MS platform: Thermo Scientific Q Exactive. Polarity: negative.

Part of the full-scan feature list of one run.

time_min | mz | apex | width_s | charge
9.40 | 218.932 | 3.5e4 | 9 | -
9.41 | 334.880 | 2.0e5 | 29 | -
9.41 | 512.822 | 1.7e5 | 12 | -
9.41 | 586.853 | 1.6e5 | 10 | -
9.41 | 510.858 | 1.4e5 | 18 | -
9.41 | 414.846 | 1.4e5 | 10 | -
9.41 | 496.863 | 1.2e5 | 11 | -
9.41 | 610.799 | 1.2e5 | 12 | -
9.41 | 330.870 | 3.4e4 | 5 | -
9.42 | 196.951 | 3.8e5 | 13 | -
9.42 | 398.886 | 1.5e5 | 13 | -
9.42 | 278.949 | 6.5e4 | 9 | -
9.42 | 684.830 | 5.6e4 | 10 | -
9.42 | 409.145 | 5.4e4 | 17 | -
9.42 | 423.161 | 4.1e4 | 16 | -
9.42 | 98.949 | 3.3e4 | 13 | -
9.43 | 140.977 | 2.3e5 | 17 | -
9.43 | 87.009 | 2.1e5 | 6 | -
9.43 | 202.932 | 9.2e4 | 16 | -
9.43 | 608.835 | 7.8e4 | 22 | -
9.43 | 180.033 | 4.1e4 | 8 | -
9.44 | 293.084 | 4.5e4 | 7 | -
9.44 | 95.976 | 3.6e4 | 7 | -
9.45 | 141.070 | 1.5e5 | 10 | -
9.45 | 177.011 | 1.3e5 | 7 | -
9.45 | 500.971 | 6.8e4 | 5 | -
9.45 | 138.980 | 5.3e4 | 12 | -
9.45 | 432.856 | 4.2e4 | 16 | -
9.45 | 360.876 | 3.7e4 | 8 | -
9.45 | 362.051 | 3.2e4 | 9 | -
9.46 | 194.859 | 2.1e5 | 2 | -
9.46 | 178.940 | 1.7e5 | 12 | -
9.46 | 97.959 | 4.8e4 | 21 | -
9.46 | 296.895 | 3.6e4 | 12 | -
9.47 | 79.963 | 8.9e4 | 14 | -
9.47 | 195.950 | 7.2e4 | 12 | -
9.47 | 280.909 | 5.0e4 | 40 | -
9.47 | 292.763 | 4.6e4 | 13 | -
9.47 | 330.879 | 4.0e4 | 13 | -
9.47 | 113.989 | 3.3e4 | 4 | -
9.48 | 177.012 | 9.4e4 | 12 | -
9.48 | 644.907 | 6.5e4 | 14 | -
9.48 | 116.983 | 6.2e4 | 13 | -
9.48 | 198.983 | 6.0e4 | 21 | -
9.49 | 194.860 | 2.2e5 | 9 | -
9.49 | 195.034 | 1.6e5 | 11 | -
9.49 | 196.933 | 3.7e4 | 9 | -
9.50 | 105.955 | 4.5e4 | 2 | -
9.50 | 97.976 | 3.9e4 | 8 | -
9.50 | 122.966 | 3.9e4 | 15 | -
9.51 | 176.861 | 1.2e5 | 10 | -
9.51 | 425.080 | 5.2e4 | 7 | -
9.51 | 132.946 | 4.5e4 | 9 | -
9.52 | 140.963 | 1.5e5 | 4 | -
9.52 | 99.006 | 6.7e4 | 3 | -
9.52 | 175.946 | 6.5e4 | 27 | -
9.53 | 289.115 | 5.3e4 | 6 | -
9.54 | 98.956 | 2.3e5 | 23 | -
9.54 | 195.033 | 1.3e5 | 4 | -
9.54 | 177.011 | 7.2e4 | 6 | -
9.54 | 312.172 | 4.4e4 | 67 | -
9.54 | 339.200 | 4.2e4 | 24 | -
9.55 | 96.991 | 6.9e4 | 3 | -
9.58 | 292.915 | 7.1e4 | 8 | -
9.58 | 211.001 | 3.4e4 | 9 | -
9.59 | 141.070 | 1.5e5 | 5 | -
9.60 | 98.964 | 4.6e4 | 24 | -
9.61 | 105.955 | 4.1e4 | 13 | -
9.62 | 176.861 | 4.5e4 | 6 | -
9.63 | 140.963 | 1.6e5 | 8 | -
9.63 | 114.020 | 4.5e4 | 5 | -
9.64 | 194.927 | 8.2e4 | 14 | -
9.65 | 198.899 | 6.0e4 | 23 | -
9.66 | 194.860 | 5.8e4 | 7 | -
9.66 | 175.025 | 5.7e4 | 11 | -
9.66 | 96.991 | 5.6e4 | 14 | -
9.66 | 114.020 | 4.1e4 | 4 | -
9.66 | 96.930 | 4.1e4 | 6 | -
9.67 | 194.900 | 2.1e5 | 28 | -
9.67 | 296.820 | 7.1e4 | 8 | -
9.67 | 323.028 | 4.4e4 | 5 | -
9.67 | 403.998 | 3.6e4 | 5 | -
9.68 | 289.010 | 3.0e5 | 5 | -
9.68 | 582.037 | 1.9e5 | 5 | 1
9.68 | 78.937 | 1.8e5 | 13 | -
9.68 | 134.895 | 1.5e5 | 17 | -
9.68 | 292.020 | 1.3e5 | 6 | -
9.68 | 198.893 | 1.2e5 | 29 | -
9.68 | 196.885 | 6.8e4 | 10 | -
9.68 | 289.512 | 4.4e4 | 6 | -
9.68 | 115.921 | 4.1e4 | 18 | -
9.68 | 290.515 | 4.0e4 | 5 | -
9.68 | 300.001 | 3.6e4 | 2 | -
9.69 | 265.042 | 1.9e5 | 7 | -
9.69 | 179.884 | 5.4e4 | 27 | -
9.69 | 136.892 | 5.3e4 | 13 | -
9.71 | 158.939 | 3.7e5 | 14 | -
9.71 | 114.934 | 6.0e4 | 13 | -
9.72 | 117.929 | 1.2e5 | 16 | -
9.72 | 190.936 | 4.4e4 | 17 | -
9.72 | 83.001 | 3.9e4 | 7 | -
9.73 | 160.935 | 1.9e5 | 13 | -
9.73 | 254.959 | 1.0e5 | 21 | -
9.73 | 259.022 | 8.1e4 | 9 | -
9.73 | 138.971 | 6.1e4 | 63 | -
9.73 | 115.004 | 5.7e4 | 87 | -
9.73 | 96.981 | 5.2e4 | 7 | -
9.73 | 352.890 | 4.0e4 | 23 | -
9.73 | 236.948 | 3.2e4 | 15 | -
9.74 | 505.621 | 5.1e4 | 10 | -
9.75 | 78.981 | 2.9e5 | 11 | -
9.75 | 159.939 | 7.7e4 | 16 | -
9.75 | 312.464 | 7.6e4 | 9 | -
9.75 | 701.942 | 5.5e4 | 8 | -
9.75 | 505.628 | 4.1e4 | 6 | -
9.75 | 252.491 | 3.4e5 | 8 | -
9.75 | 603.965 | 3.2e5 | 10 | 1
9.75 | 141.070 | 1.7e5 | 8 | -
9.75 | 263.475 | 1.6e5 | 10 | 2
9.75 | 99.926 | 1.3e5 | 17 | -
9.75 | 293.486 | 1.1e5 | 8 | -
9.75 | 506.352 | 5.8e4 | 7 | -
9.75 | 723.924 | 4.6e4 | 10 | -
9.75 | 320.452 | 3.5e4 | 6 | -
9.77 | 527.970 | 2.6e5 | 10 | 1
9.77 | 140.963 | 1.1e5 | 10 | -
9.77 | 301.475 | 4.9e4 | 7 | -
9.78 | 625.947 | 1.2e5 | 10 | -
9.78 | 274.872 | 7.7e4 | 16 | -
9.78 | 587.979 | 6.8e4 | 10 | -
9.78 | 252.992 | 4.9e4 | 7 | -
9.80 | 370.979 | 5.8e4 | 8 | -
9.81 | 78.981 | 1.2e5 | 2 | -
9.82 | 156.999 | 8.7e4 | 22 | -
9.83 | 98.974 | 3.2e5 | 13 | -
9.83 | 279.022 | 1.0e5 | 7 | -
9.84 | 273.002 | 3.1e5 | 8 | 1
9.84 | 402.011 | 1.1e5 | 10 | -
9.85 | 434.864 | 5.0e4 | 33 | -
9.85 | 181.135 | 3.7e4 | 188 | -
9.85 | 174.937 | 3.1e4 | 20 | -
9.87 | 236.903 | 1.2e5 | 45 | -
9.87 | 164.021 | 7.1e4 | 24 | -
9.87 | 83.049 | 4.3e4 | 46 | -
9.88 | 314.880 | 4.4e4 | 20 | -
9.88 | 135.051 | 3.5e4 | 19 | -
9.90 | 140.963 | 1.8e5 | 3 | -
9.91 | 97.000 | 3.4e5 | 3 | -
9.92 | 96.939 | 3.5e5 | 8 | -
9.95 | 95.976 | 4.4e4 | 45 | -
10.00 | 140.963 | 1.8e5 | 5 | -
10.00 | 293.997 | 5.7e4 | 33 | -
10.01 | 294.993 | 2.2e5 | 29 | -
10.01 | 475.989 | 6.5e4 | 15 | -
10.01 | 399.994 | 4.7e4 | 27 | -
10.01 | 234.914 | 4.3e4 | 40 | -
10.01 | 497.971 | 3.9e4 | 22 | -
10.06 | 140.963 | 1.8e5 | 2 | -
10.06 | 241.959 | 4.9e4 | 15 | -
10.07 | 378.013 | 1.1e5 | 22 | -
10.07 | 114.020 | 4.9e4 | 29 | -
10.08 | 194.030 | 2.9e5 | 54 | -
10.08 | 156.998 | 8.5e4 | 10 | -
10.08 | 362.039 | 5.2e4 | 27 | -
10.08 | 337.040 | 3.4e4 | 28 | -
10.09 | 667.064 | 7.9e4 | 11 | 1
10.09 | 252.924 | 5.3e4 | 38 | -
10.10 | 305.069 | 2.2e5 | 11 | 2
10.10 | 442.017 | 1.0e5 | 12 | -
10.10 | 333.029 | 8.5e4 | 10 | -
10.10 | 613.139 | 3.5e4 | 6 | -
10.11 | 179.038 | 1.8e5 | 55 | -
10.11 | 334.026 | 3.9e4 | 7 | -
10.12 | 425.146 | 3.8e4 | 16 | -
10.12 | 167.974 | 3.8e4 | 5 | -
10.13 | 122.985 | 1.7e5 | 25 | -
10.13 | 259.022 | 8.3e4 | 9 | -
10.13 | 189.040 | 3.9e4 | 71 | -
10.14 | 191.106 | 4.1e4 | 5 | -
10.15 | 324.083 | 5.6e4 | 24 | -
10.16 | 165.041 | 3.5e4 | 37 | -
10.16 | 205.035 | 3.1e4 | 47 | -
10.17 | 402.995 | 2.4e5 | 11 | -
10.17 | 240.977 | 8.3e4 | 8 | -
10.18 | 105.955 | 3.5e4 | 17 | -
10.19 | 141.071 | 1.9e5 | 13 | -
10.19 | 242.201 | 4.4e4 | 12 | -
10.19 | 168.113 | 4.1e4 | 22 | -
10.20 | 140.963 | 1.2e5 | 5 | -
10.20 | 504.943 | 4.0e4 | 13 | -
10.21 | 156.998 | 8.1e4 | 6 | -
10.23 | 97.001 | 1.9e5 | 7 | -
10.23 | 83.001 | 3.8e4 | 10 | -
10.24 | 96.939 | 2.4e5 | 14 | -
10.24 | 140.963 | 1.9e5 | 2 | -
10.24 | 190.935 | 4.5e4 | 8 | -
10.26 | 159.965 | 2.9e5 | 38 | -
10.27 | 141.071 | 1.6e5 | 3 | -
10.27 | 156.998 | 8.8e4 | 8 | -
10.29 | 132.086 | 6.8e4 | 31 | -
